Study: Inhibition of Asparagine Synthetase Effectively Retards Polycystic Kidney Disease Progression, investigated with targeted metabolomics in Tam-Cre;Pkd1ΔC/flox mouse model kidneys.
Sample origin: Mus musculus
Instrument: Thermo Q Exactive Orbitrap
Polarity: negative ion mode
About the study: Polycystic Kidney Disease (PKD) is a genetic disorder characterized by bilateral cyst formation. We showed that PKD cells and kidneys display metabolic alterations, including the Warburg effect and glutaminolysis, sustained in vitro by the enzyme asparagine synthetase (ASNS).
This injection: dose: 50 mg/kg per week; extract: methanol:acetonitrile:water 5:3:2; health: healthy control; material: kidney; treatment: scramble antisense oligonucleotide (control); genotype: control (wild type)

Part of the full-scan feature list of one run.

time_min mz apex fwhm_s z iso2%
3.06 317.251 1.6e5 2 - -
3.06 588.342 1.6e5 3 - -
3.06 315.254 1.5e5 2 - -
3.06 588.528 1.5e5 2 - -
3.06 487.268 1.3e5 3 - -
3.06 789.592 1.1e5 3 1 -
3.06 85.030 9.3e4 3 - -
3.06 199.007 8.7e4 7 - -
3.06 621.404 8.0e4 2 - -
3.06 639.415 7.3e4 2 - -
3.06 202.082 6.6e4 2 - -
3.06 705.535 6.1e4 2 - -
3.06 865.452 6.1e4 3 - -
3.06 301.239 6.1e5 2 1 -
3.06 291.210 3.3e5 2 - -
3.06 132.900 2.2e5 2 - -
3.06 393.296 1.8e5 15 - -
3.06 355.158 1.6e5 2 - -
3.06 137.892 1.4e5 3 - -
3.06 369.259 1.2e5 4 - -
3.06 259.082 1.1e5 3 - -
3.06 654.461 1.0e5 3 - -
3.06 261.985 8.5e4 4 - -
3.06 661.526 7.2e4 2 - -
3.06 656.459 6.6e4 4 - -
3.06 138.971 6.3e4 2 - -
3.07 80.917 5.9e5 13 - -
3.07 293.207 1.3e5 2 - -
3.07 159.942 1.2e5 5 - -
3.07 419.337 8.1e4 3 - -
3.07 347.094 6.5e4 8 - -
3.07 588.539 1.2e5 2 - -
3.07 864.448 8.4e4 7 - -
3.07 369.268 7.4e4 5 - -
3.08 871.571 8.9e4 4 1 -
3.08 241.072 1.0e5 2 - -
3.08 761.496 8.6e4 16 - -
3.08 395.293 7.4e4 8 - -
3.09 160.937 1.4e5 6 - -
3.09 325.275 8.7e4 3 - -
